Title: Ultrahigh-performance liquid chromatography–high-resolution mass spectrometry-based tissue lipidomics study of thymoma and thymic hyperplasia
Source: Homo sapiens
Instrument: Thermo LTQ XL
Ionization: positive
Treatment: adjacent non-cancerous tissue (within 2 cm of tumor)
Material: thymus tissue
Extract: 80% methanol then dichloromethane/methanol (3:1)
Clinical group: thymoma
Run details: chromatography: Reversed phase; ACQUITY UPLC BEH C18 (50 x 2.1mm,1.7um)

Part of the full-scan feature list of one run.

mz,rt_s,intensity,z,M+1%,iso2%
257.174,153,1.6e3,-,-,-
174.148,153,1.3e3,-,-,-
225.148,153,1.1e3,-,-,-
239.987,153,1.1e3,-,-,-
241.513,153,1.1e3,-,-,-
209.023,154,1.9e3,-,-,-
618.268,154,1.6e3,-,-,-
156.101,155,2.0e3,-,-,-
432.278,155,1.4e3,-,-,-
270.206,155,1.2e3,-,-,-
310.988,156,1.7e3,-,-,-
685.205,156,1.5e3,-,-,-
355.038,157,1.8e3,-,-,-
136.075,157,1.7e3,-,-,-
120.055,157,1.3e3,-,-,-
315.446,157,1.3e3,-,-,-
686.198,158,1.1e3,-,-,-
1142.266,158,1.1e3,-,-,-
196.748,160,4.3e3,-,-,-
134.002,160,1.7e3,-,-,-
177.030,160,1.5e3,-,-,-
154.086,160,1.3e3,-,-,-
359.325,160,1.2e3,-,-,-
179.091,160,1.2e3,-,-,-
158.165,160,1.1e3,-,-,-
188.070,161,1.3e3,-,-,-
658.623,161,1.1e3,-,-,-
156.149,162,1.7e3,-,-,-
231.970,163,1.7e3,-,-,-
140.070,163,1.4e3,-,-,-
237.095,163,1.3e3,-,-,-
173.128,163,1.2e3,-,-,-
158.096,163,1.1e3,-,-,-
362.325,163,1.1e3,-,-,-
128.106,164,1.6e3,-,-,-
198.123,164,1.3e3,-,-,-
492.402,164,1.1e3,-,-,-
146.117,165,3.5e3,-,-,-
151.086,165,2.4e3,-,-,-
490.917,165,1.7e3,-,-,-
280.096,165,1.3e3,-,-,-
403.396,165,1.3e3,-,-,-
636.396,165,1.2e3,-,-,-
258.170,165,1.1e3,-,-,-
126.091,165,1.1e3,-,-,-
200.127,165,1.1e3,-,-,-
835.236,167,1.2e3,-,-,-
424.424,168,2.0e3,-,-,-
127.049,168,1.8e3,-,-,-
130.049,168,1.6e3,-,-,-
570.356,168,1.5e3,-,-,-
294.206,168,1.4e3,-,-,-
494.967,168,1.2e3,-,-,-
350.325,168,1.1e3,-,-,-
238.050,169,2.3e3,-,-,-
131.081,169,1.4e3,-,-,-
145.108,169,1.4e3,-,-,-
169.133,169,1.2e3,-,-,-
424.361,169,1.2e3,-,-,-
155.117,169,1.2e3,-,-,-
314.341,169,1.0e3,-,-,-
141.102,170,1.6e3,-,-,-
251.959,170,1.5e3,-,-,-
137.107,171,1.9e3,-,-,-
966.050,171,1.6e3,-,-,-
101.070,171,1.5e3,-,-,-
610.181,171,1.1e3,-,-,-
196.748,172,4.8e3,-,-,-
198.643,172,2.9e3,-,-,-
105.069,172,1.3e3,-,-,-
452.920,172,1.2e3,-,-,-
159.149,174,1.5e3,-,-,-
185.164,174,1.4e3,-,-,-
132.104,174,1.3e3,-,-,-
429.358,175,1.9e3,-,-,-
450.942,175,1.4e3,-,-,-
352.232,175,1.3e3,-,-,-
230.175,175,1.3e3,-,-,-
258.206,175,1.3e3,-,-,-
196.745,176,4.3e3,-,-,-
112.094,176,1.5e3,-,-,-
983.276,176,1.4e3,-,-,-
185.128,176,1.3e3,-,-,-
143.081,177,4.9e3,-,-,-
104.126,177,1.4e3,-,-,-
280.096,177,1.4e3,-,-,-
204.122,177,1.4e3,-,-,-
210.170,177,1.2e3,-,-,-
240.180,178,7.1e3,-,-,-
794.573,178,2.0e3,-,-,-
618.269,178,1.7e3,-,-,-
256.263,178,1.5e3,-,-,-
120.055,178,1.4e3,-,-,-
225.148,178,1.4e3,-,-,-
286.200,178,1.3e3,-,-,-
184.180,179,3.2e3,-,-,-
306.241,179,1.5e3,-,-,-
188.164,179,1.1e3,-,-,-
138.091,181,2.8e3,-,-,-
632.606,182,1.5e3,-,-,-
